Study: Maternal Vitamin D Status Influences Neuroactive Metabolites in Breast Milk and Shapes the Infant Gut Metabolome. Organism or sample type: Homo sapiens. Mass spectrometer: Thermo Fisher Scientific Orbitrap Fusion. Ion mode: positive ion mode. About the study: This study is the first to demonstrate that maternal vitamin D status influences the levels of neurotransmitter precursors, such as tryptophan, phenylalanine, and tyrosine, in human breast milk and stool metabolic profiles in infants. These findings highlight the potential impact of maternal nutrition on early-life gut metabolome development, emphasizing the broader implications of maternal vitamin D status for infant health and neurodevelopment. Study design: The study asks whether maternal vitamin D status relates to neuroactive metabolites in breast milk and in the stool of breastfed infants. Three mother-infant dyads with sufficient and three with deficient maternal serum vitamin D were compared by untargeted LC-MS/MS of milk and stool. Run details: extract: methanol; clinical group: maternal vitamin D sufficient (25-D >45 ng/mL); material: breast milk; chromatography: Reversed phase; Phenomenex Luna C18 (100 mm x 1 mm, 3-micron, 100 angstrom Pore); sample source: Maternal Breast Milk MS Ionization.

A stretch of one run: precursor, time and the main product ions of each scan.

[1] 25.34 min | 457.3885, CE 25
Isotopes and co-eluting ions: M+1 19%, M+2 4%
- vs [>60%]: 417.2862; 202.0777
- s [25-60%]: 441.3200; 320.9226; 315.1794; 225.2789; 176.1378; 150.9577; 150.9379; 150.9311; 135.9503; 95.0855; 89.0598; 87.8950; 76.0548

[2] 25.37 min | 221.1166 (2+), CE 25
- vs [>60%]: 202.0777; 173.5491; 173.5400
- s [25-60%]: 399.7045; 345.3130; 198.9787; 192.9994; 190.3379; 186.8301; 156.5718; 153.9806; 140.5483; 132.0737; 116.9722; 107.7447; 89.3609; 75.1370; 74.1181

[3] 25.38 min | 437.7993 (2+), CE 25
- vs [>60%]: 417.2871
- s [25-60%]: 623.3680; 418.2860; 417.7886; 312.1880
- m [5-25%]: 625.3630; 624.3702; 607.3498; 605.3581; 475.4019; 397.1919; 332.6999; 313.1857; 282.1276; 211.2058; 202.0777; 173.5440; 150.9386; 150.9320; 111.1167; 109.1011; 95.0856

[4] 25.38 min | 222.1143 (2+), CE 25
- vs [>60%]: 225.0429
- m [5-25%]: 386.8634; 301.1753; 227.0216; 202.0777; 201.5141; 196.7027; 180.2666; 175.1444; 173.5495; 173.5408; 160.0198; 154.9878; 151.0322; 149.0231; 146.4843; 141.2164; 102.9225; 96.4117; 80.8916; 73.7768; 70.0306

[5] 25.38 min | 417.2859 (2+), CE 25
- vs [>60%]: 202.0777; 173.5419
- s [25-60%]: 504.0764; 377.3249; 326.9523; 269.5939; 188.9937; 173.5499; 159.1605; 143.2588; 97.7720
- m [5-25%]: 148.9452; 132.1662; 115.8763; 98.7398

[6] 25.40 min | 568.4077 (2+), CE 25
- vs [>60%]: 331.2130
- s [25-60%]: 332.2119; 331.7147; 226.1138
- m [5-25%]: 451.2202; 433.2104; 377.1841; 330.2144; 241.0217; 227.1118; 226.6153; 211.2058; 202.0777
- w [<5%]: 737.9496; 452.2242; 435.2041; 359.1726; 351.7267; 285.2425; 243.0167; 150.9345; 137.1325

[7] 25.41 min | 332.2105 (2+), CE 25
- vs [>60%]: 308.2142; 173.0107
- s [25-60%]: 309.2103; 243.0175; 241.1099; 241.0219; 240.1126; 202.0777; 173.5495; 173.5420; 171.0137; 98.9843; 95.0855
- m [5-25%]: 537.0967; 497.5164; 320.4978; 115.4564; 109.1011; 108.0046; 102.8893; 90.2633

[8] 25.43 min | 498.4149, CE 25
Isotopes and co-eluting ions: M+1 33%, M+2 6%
- vs [>60%]: 171.0139
- s [25-60%]: 476.4015; 475.3991; 153.0034
- m [5-25%]: 477.4004; 458.3910; 457.3887; 392.3079; 391.3055; 240.1142; 239.1129; 223.1180; 221.1023; 173.0108; 172.0137; 155.0190
- w [<5%]: 407.2999; 222.1041; 194.0299; 156.0186; 154.0031; 137.0085

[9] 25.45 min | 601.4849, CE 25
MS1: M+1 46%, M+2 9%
- vs [>60%]: 601.4860
- m [5-25%]: 281.1055; 252.0177; 247.0120; 229.0015; 214.9857; 213.0065
- w [<5%]: 435.2784; 306.1012; 299.0794; 297.1003; 283.0849; 267.0899; 248.9912; 238.0020; 236.0229; 232.9963; 231.0167; 230.0012; 202.0777; 198.9907; 197.0119

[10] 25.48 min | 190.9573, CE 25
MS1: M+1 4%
- vs [>60%]: 108.9042
- s [25-60%]: 149.9306
- m [5-25%]: 167.9413; 149.0233; 59.0493
- w [<5%]: 190.9569; 184.0411; 169.0350; 167.0547; 158.8190; 150.9518; 150.9391; 150.9329; 150.0265; 149.0447; 121.9662; 106.9046; 102.0376

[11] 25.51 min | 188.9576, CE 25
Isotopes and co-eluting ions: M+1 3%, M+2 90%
- vs [>60%]: 106.9045
- s [25-60%]: 147.9310
- m [5-25%]: 188.9577; 165.9417
- w [<5%]: 159.1365; 149.0233; 79.0087; 70.0909; 64.9484

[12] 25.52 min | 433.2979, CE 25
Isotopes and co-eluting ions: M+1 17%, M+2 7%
- vs [>60%]: 393.2974
- m [5-25%]: 433.2982; 229.0013
- w [<5%]: 355.0646; 322.0955; 299.0789; 297.1000; 283.0851; 281.1722; 281.1057; 267.0898; 252.0178; 247.0119; 237.0210; 232.9958; 230.1495; 214.9856; 213.0064; 202.0777; 197.0118; 193.1049; 89.0599

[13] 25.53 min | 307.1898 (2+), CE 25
- vs [>60%]: 202.0777; 171.0138
- s [25-60%]: 504.9404; 431.4352; 354.6016; 336.3077; 316.5986; 305.4837; 239.1119; 235.0153; 173.5455; 163.0677; 155.0190; 150.5670; 139.2523; 133.8485; 90.9612; 84.7763

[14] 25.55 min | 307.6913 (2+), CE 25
- vs [>60%]: 202.0777; 173.5424; 171.0138
- s [25-60%]: 566.6862; 316.9673; 239.1126; 182.5161; 177.3359; 172.3605; 163.0386; 153.0040; 126.6369; 126.2583; 116.8035

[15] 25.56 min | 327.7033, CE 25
- vs [>60%]: 98.9841
- s [25-60%]: 174.9920
- m [5-25%]: 251.0007; 202.0777; 95.0159; 89.0597
- w [<5%]: 295.6803; 284.1745; 263.8903; 192.1235; 189.2364; 150.9371; 148.8518; 133.0860; 131.8504; 93.0514; 81.8854; 71.0855

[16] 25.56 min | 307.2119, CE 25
- vs [>60%]: 171.0140
- s [25-60%]: 307.2119; 202.0777
- m [5-25%]: 240.1801; 239.2082; 239.1130; 218.9283; 193.2056; 192.1521; 120.9276; 71.9503

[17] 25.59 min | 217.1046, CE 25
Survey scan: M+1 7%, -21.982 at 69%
- vs [>60%]: 217.1047
- m [5-25%]: 202.0777; 151.9407; 150.9400; 150.9333; 133.9306
- w [<5%]: 153.9364; 150.9466; 93.9035; 78.9450

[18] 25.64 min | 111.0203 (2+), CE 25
- vs [>60%]: 108.5175; 97.0095; 69.0447
- s [25-60%]: 173.5459; 133.9746; 115.9639; 111.0202; 106.0148; 99.5122; 98.5120
- m [5-25%]: 202.0777; 156.9906; 131.9742; 131.5336; 120.0253; 116.9719; 113.9635; 100.0113; 96.0094; 88.5031; 88.0043; 87.0040

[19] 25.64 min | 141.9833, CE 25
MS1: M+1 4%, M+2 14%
- vs [>60%]: 118.9672; 101.0597
- s [25-60%]: 100.0757; 85.0267; 59.9304

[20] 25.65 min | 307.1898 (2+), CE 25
- vs [>60%]: 202.0777; 173.5495; 173.5409; 171.0139
- s [25-60%]: 564.4172; 366.2716; 322.2345; 315.7465; 307.1892; 286.5010; 239.1129; 237.3186; 222.4068; 195.7897; 195.0258; 182.2265; 139.9066; 117.9014; 114.3343; 86.6062; 85.0626; 77.1014

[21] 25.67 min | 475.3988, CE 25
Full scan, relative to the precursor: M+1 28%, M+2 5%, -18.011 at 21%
- vs [>60%]: 171.0139
- s [25-60%]: 475.3996; 239.1129
- m [5-25%]: 391.3057; 262.1288; 223.1179; 194.0300; 178.0350; 172.0136; 155.0191
- w [<5%]: 414.3223; 408.3022; 407.3007; 392.3081; 263.1309; 246.1337; 240.1142; 221.1022; 212.0406; 202.0777; 195.0298; 153.0033

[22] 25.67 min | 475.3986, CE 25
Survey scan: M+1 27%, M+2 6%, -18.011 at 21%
- vs [>60%]: 171.0139
- s [25-60%]: 475.3997; 239.1129
- m [5-25%]: 392.3080; 391.3054; 262.1292; 240.1144; 223.1179; 194.0300; 178.0349; 173.0108; 172.0136; 155.0190
- w [<5%]: 458.3924; 414.3219; 408.3030; 407.3001; 393.3050; 263.1298; 195.0298; 156.0187; 153.0034

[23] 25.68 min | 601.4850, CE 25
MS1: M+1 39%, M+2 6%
- vs [>60%]: 601.4857
- s [25-60%]: 229.0015
- m [5-25%]: 214.9859; 213.0066; 197.0117
- w [<5%]: 449.2937; 435.2766; 299.0796; 297.1004; 283.0846; 282.1069; 281.1055; 268.0894; 267.0901; 252.0179; 247.0120; 232.9967; 230.9806; 230.0013; 210.9910; 202.0777; 198.9909

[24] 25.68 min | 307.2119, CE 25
- vs [>60%]: 307.2114; 202.0777; 171.0140
- s [25-60%]: 245.9042; 239.1132; 224.0286
- m [5-25%]: 194.0299; 179.1617; 177.9009; 153.0224; 66.9598

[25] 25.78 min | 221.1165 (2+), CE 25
- vs [>60%]: 202.0777; 173.5465
- s [25-60%]: 348.8467; 284.2807; 145.9257; 115.1614; 111.9897; 97.6788; 82.8624; 80.4504; 68.3631
- m [5-25%]: 72.5392

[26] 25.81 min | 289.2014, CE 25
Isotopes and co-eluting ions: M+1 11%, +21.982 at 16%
- vs [>60%]: 202.0777
- s [25-60%]: 237.1292; 227.2001; 222.1856; 200.1104; 200.0462; 150.9339; 150.9277; 122.0023

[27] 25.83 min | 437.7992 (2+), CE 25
- vs [>60%]: 437.8012; 417.7894; 417.2878; 202.0777
- s [25-60%]: 663.0881; 583.2194; 482.3759; 388.7768; 383.7957; 343.5662; 319.4671; 285.2420; 211.2056; 173.5466
- m [5-25%]: 360.7450; 198.4650; 183.0882; 174.9449; 158.8161; 146.5619; 140.6931; 134.4786

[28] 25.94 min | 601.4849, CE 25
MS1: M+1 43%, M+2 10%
- vs [>60%]: 601.4855
- s [25-60%]: 229.0014
- m [5-25%]: 283.0847; 281.1055; 267.0897; 252.0174; 247.0119; 232.9963; 214.9857; 213.0066; 197.0117
- w [<5%]: 449.2938; 435.2793; 299.0799; 297.1002; 248.9919; 238.0017; 236.0224; 230.9807; 230.0012; 202.0777; 198.9908

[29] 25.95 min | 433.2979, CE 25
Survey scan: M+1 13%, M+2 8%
- vs [>60%]: 393.2973
- s [25-60%]: 433.2979
- m [5-25%]: 229.0014
- w [<5%]: 415.2537; 308.8947; 297.1000; 283.0844; 281.1718; 281.1057; 267.0894; 258.7677; 247.0122; 234.8961; 224.0891; 214.9862; 213.0067; 202.0777; 197.0119; 153.9350; 150.9399; 130.8415; 67.9234

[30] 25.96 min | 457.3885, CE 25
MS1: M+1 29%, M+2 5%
- vs [>60%]: 202.0777
- s [25-60%]: 417.2830; 252.2084; 185.1175; 171.0137; 150.9363; 150.9296; 101.0262; 100.0803; 88.0756; 85.9170; 75.0507

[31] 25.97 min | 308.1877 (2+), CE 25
- vs [>60%]: 202.0777; 173.5431; 171.0138
- s [25-60%]: 447.0646; 272.1772; 240.4380; 234.0356; 216.7014; 212.4422; 173.5511; 129.0053; 102.8696

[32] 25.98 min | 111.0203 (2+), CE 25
- vs [>60%]: 108.5175; 97.0095; 69.0448
- s [25-60%]: 115.9640; 111.0203; 99.5122; 98.5120
- m [5-25%]: 202.0777; 173.5467; 156.9907; 139.9876; 133.9746; 131.9740; 116.9719; 113.9637; 106.0148; 100.0111; 96.0096; 88.5035; 88.0042; 87.0040; 70.0482

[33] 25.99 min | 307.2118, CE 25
- vs [>60%]: 202.0777; 171.0139
- s [25-60%]: 255.8306; 239.1128; 150.9517; 150.9384; 150.9309; 150.9169; 129.0380; 126.1096

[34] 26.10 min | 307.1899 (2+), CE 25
- vs [>60%]: 202.0777; 171.0140
- s [25-60%]: 424.1230; 247.9030; 239.1126; 211.5897; 203.8402; 171.7150; 171.6869; 87.0220; 82.5560
- m [5-25%]: 84.8088

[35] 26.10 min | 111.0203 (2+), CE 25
- vs [>60%]: 88.0043; 69.0448
- s [25-60%]: 115.9640; 99.5122; 97.0095
- m [5-25%]: 202.0777; 173.5466; 150.9345; 133.9745; 131.9742; 116.9716; 116.9620; 113.9637; 100.0110; 98.5120; 88.5032; 87.0040
- w [<5%]: 160.6244; 156.2819; 83.0491; 79.4651; 78.9990

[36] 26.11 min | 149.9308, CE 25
- vs [>60%]: 137.7158; 120.3532; 114.5808; 109.4367; 67.2791; 51.3982

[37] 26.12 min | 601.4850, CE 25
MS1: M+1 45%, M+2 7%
- vs [>60%]: 601.4856
- s [25-60%]: 229.0014
- m [5-25%]: 281.1057; 267.0898; 214.9858; 213.0066; 197.0115
- w [<5%]: 519.3761; 449.2953; 435.2777; 408.3623; 299.0799; 297.1005; 283.0848; 282.1068; 247.0121; 232.9966; 230.9802; 230.0019; 210.9908; 202.0777; 198.9906

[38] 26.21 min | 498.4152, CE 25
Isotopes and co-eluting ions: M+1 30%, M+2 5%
- vs [>60%]: 475.3993; 171.0138
- s [25-60%]: 476.4017; 239.1129
- m [5-25%]: 391.3056; 262.1289; 223.1180; 194.0299; 172.0136; 155.0190
- w [<5%]: 498.4153; 457.3893; 414.3216; 408.3027; 407.3006; 392.3079; 246.1341; 240.1141; 221.1026; 195.0301; 178.0350; 153.0034

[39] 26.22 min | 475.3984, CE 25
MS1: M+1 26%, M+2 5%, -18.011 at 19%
- vs [>60%]: 475.3996; 171.0139
- s [25-60%]: 239.1129
- m [5-25%]: 407.3003; 391.3055; 262.1289; 223.1180; 194.0299; 155.0190
- w [<5%]: 457.3910; 434.2998; 433.2987; 415.3241; 414.3216; 408.3026; 392.3080; 389.2901; 246.1341; 240.1145; 178.0350; 172.0137; 153.0034

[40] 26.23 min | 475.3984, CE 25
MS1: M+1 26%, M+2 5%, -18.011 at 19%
- vs [>60%]: 171.0139
- s [25-60%]: 475.3995; 153.0034
- m [5-25%]: 458.3916; 457.3892; 392.3080; 391.3056; 240.1144; 239.1128; 223.1181; 221.1024; 194.0300; 173.0108; 172.0137; 155.0190
- w [<5%]: 459.3905; 407.3008; 241.1102; 222.1039; 156.0188; 154.0030; 137.0084

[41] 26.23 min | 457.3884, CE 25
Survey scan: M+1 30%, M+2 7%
- vs [>60%]: 202.0777; 171.0139
- s [25-60%]: 153.0033; 150.9366; 150.9161; 129.9414; 113.0813; 88.0757
- m [5-25%]: 137.0563; 117.9829

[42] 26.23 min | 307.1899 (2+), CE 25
- vs [>60%]: 202.0777; 173.5413
- s [25-60%]: 369.0120; 269.8239; 264.8310; 260.5332; 239.1131; 235.4503; 197.1924; 191.8163; 173.5499; 171.0139; 166.6294; 90.0115; 86.1389

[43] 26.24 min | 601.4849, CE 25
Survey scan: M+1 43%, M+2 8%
- vs [>60%]: 601.4860
- s [25-60%]: 229.0015
- m [5-25%]: 281.1057; 214.9858; 213.0066; 197.0116
- w [<5%]: 435.2773; 299.0800; 297.1005; 283.0848; 281.0688; 268.0901; 267.0898; 252.0177; 247.0121; 232.9964; 230.9805; 230.0012; 214.0069; 210.9908; 202.0777; 198.9910

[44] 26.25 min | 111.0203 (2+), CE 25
- vs [>60%]: 108.5174; 97.0095; 69.0448
- s [25-60%]: 133.9745; 115.9639; 111.0202; 99.5121
- m [5-25%]: 202.0777; 173.5457; 156.9906; 154.9897; 131.9744; 131.5332; 116.9716; 113.9636; 106.0147; 100.0111; 98.5120; 88.5033; 88.0043; 87.0041; 73.7539

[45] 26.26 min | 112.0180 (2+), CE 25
- vs [>60%]: 99.5122; 89.0020; 88.0042
- s [25-60%]: 202.0777; 117.9594; 115.9640; 100.5099; 97.0095; 88.5032
- m [5-25%]: 223.7322; 175.1294; 150.9481; 150.9416; 150.9349; 135.9700; 134.6913; 133.9746; 116.9719; 116.9618; 98.0073; 88.5061; 85.6203

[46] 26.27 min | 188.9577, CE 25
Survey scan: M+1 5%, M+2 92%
- vs [>60%]: 106.9045
- s [25-60%]: 147.9309
- m [5-25%]: 188.9577; 165.9416
- w [<5%]: 168.0420; 118.9176; 118.0870; 93.0890

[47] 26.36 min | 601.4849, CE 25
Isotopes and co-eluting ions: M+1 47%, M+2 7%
- vs [>60%]: 229.0015
- s [25-60%]: 281.1054; 252.0174; 247.0120; 214.9859; 213.0065
- m [5-25%]: 306.1016; 299.0799; 297.1005; 283.0850; 267.0904; 238.0018; 236.0222; 232.9965; 230.9807; 230.0016; 202.0777; 198.9910; 197.0118
- w [<5%]: 322.0953; 248.9918; 222.0076

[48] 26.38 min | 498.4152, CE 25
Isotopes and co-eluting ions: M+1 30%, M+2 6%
- vs [>60%]: 475.3993; 171.0139
- s [25-60%]: 476.4017; 239.1129
- m [5-25%]: 407.3004; 391.3057; 262.1288; 223.1180; 194.0299; 178.0350; 172.0136; 155.0190
- w [<5%]: 498.4155; 457.3900; 414.3215; 408.3029; 392.3080; 263.1300; 246.1340; 240.1143; 195.0303; 153.0035

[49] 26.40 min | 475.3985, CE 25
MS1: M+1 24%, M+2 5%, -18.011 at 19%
- vs [>60%]: 171.0140
- s [25-60%]: 475.3997; 239.1129; 194.0300
- m [5-25%]: 407.3005; 391.3057; 262.1288; 223.1180; 178.0350; 172.0138; 155.0190
- w [<5%]: 433.2982; 415.3233; 414.3228; 408.3031; 392.3080; 246.1341; 240.1136; 212.0407; 202.0777; 195.0299; 153.0038

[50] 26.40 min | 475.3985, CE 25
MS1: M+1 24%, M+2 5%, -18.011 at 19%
- vs [>60%]: 475.3996; 171.0139
- s [25-60%]: 239.1129; 153.0034
- m [5-25%]: 458.3913; 457.3885; 392.3082; 391.3059; 240.1139; 223.1181; 221.1024; 194.0299; 173.0107; 172.0137; 155.0190; 137.0084
- w [<5%]: 459.3903; 407.3018; 389.2915; 202.0777; 156.0187; 154.0031

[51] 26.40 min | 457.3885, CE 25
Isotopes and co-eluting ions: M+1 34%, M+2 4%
- vs [>60%]: 202.0777; 171.0141
- s [25-60%]: 441.6853; 410.2985; 406.8327; 401.1057; 132.0789; 100.1043
- m [5-25%]: 178.9704; 88.1049

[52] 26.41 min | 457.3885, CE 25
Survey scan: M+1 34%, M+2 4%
- vs [>60%]: 202.0777
- s [25-60%]: 449.4616; 445.0794; 171.0137; 169.2019; 150.9416; 150.9315; 101.1058; 88.0756; 82.0740

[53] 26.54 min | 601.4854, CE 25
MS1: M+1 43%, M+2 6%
- vs [>60%]: 601.4859
- m [5-25%]: 281.1055; 252.0176; 247.0120; 232.9963; 229.0015; 214.9858; 213.0066; 197.0116
- w [<5%]: 306.1009; 299.0800; 297.1007; 283.0850; 282.1073; 267.0900; 248.9913; 238.0017; 236.0229; 230.9800; 230.0017; 202.0777; 198.9908

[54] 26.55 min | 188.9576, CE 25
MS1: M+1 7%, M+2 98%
- vs [>60%]: 106.9045
- s [25-60%]: 147.9310
- m [5-25%]: 165.9418
- w [<5%]: 150.9335; 150.9136; 142.0378; 131.1483; 124.9150; 75.8874

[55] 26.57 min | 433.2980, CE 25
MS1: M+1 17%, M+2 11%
- vs [>60%]: 393.2973
- s [25-60%]: 433.2978
- m [5-25%]: 229.0015; 214.9859
- w [<5%]: 383.1583; 297.1004; 283.0844; 281.1052; 267.0898; 249.1140; 247.0119; 216.0251; 213.0066; 202.0777; 198.9906; 197.0112; 186.8343; 176.1890; 150.9312; 124.0285

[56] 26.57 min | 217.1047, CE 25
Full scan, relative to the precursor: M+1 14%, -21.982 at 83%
- vs [>60%]: 217.1047
- m [5-25%]: 202.0777
- w [<5%]: 168.7908; 153.9368; 148.9266; 142.1897; 92.0564; 84.9000

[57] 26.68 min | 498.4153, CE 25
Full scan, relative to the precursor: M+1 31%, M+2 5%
- vs [>60%]: 476.4017; 475.3993; 171.0138
- s [25-60%]: 239.1128; 153.0033
- m [5-25%]: 477.4004; 458.3911; 457.3892; 392.3079; 391.3055; 240.1140; 223.1180; 221.1023; 194.0299; 173.0107; 172.0136; 155.0190
- w [<5%]: 407.3004; 393.3052; 222.1041; 154.0030; 137.0085

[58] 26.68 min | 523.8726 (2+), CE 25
- vs [>60%]: 502.8619; 202.0777
- s [25-60%]: 843.7494; 717.9806; 641.9968; 592.0433; 503.3578; 479.1435; 353.9545; 337.6703; 329.7680; 247.4859; 173.5461; 172.4346; 154.0507; 150.9510; 150.9299; 150.9191; 147.5849; 119.1792; 114.7498; 114.5081

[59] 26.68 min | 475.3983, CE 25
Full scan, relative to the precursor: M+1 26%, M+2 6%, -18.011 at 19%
- vs [>60%]: 475.3994
- s [25-60%]: 171.0139
- m [5-25%]: 391.3055; 262.1289; 239.1128; 194.0299; 155.0190
- w [<5%]: 458.3918; 457.3898; 434.3011; 433.2985; 414.3214; 408.3031; 407.3004; 392.3085; 263.1299; 246.1341; 240.1140; 223.1179; 178.0350; 172.0134; 153.0035

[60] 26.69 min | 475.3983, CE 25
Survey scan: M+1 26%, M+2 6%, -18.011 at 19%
- vs [>60%]: 171.0139
- s [25-60%]: 475.3996; 239.1129; 153.0033
- m [5-25%]: 458.3918; 457.3891; 392.3080; 391.3055; 240.1146; 223.1180; 221.1023; 173.0106; 172.0137; 155.0191; 154.0029
- w [<5%]: 407.3002; 393.3069; 224.1191; 222.1039; 202.0777; 194.0300; 137.0084
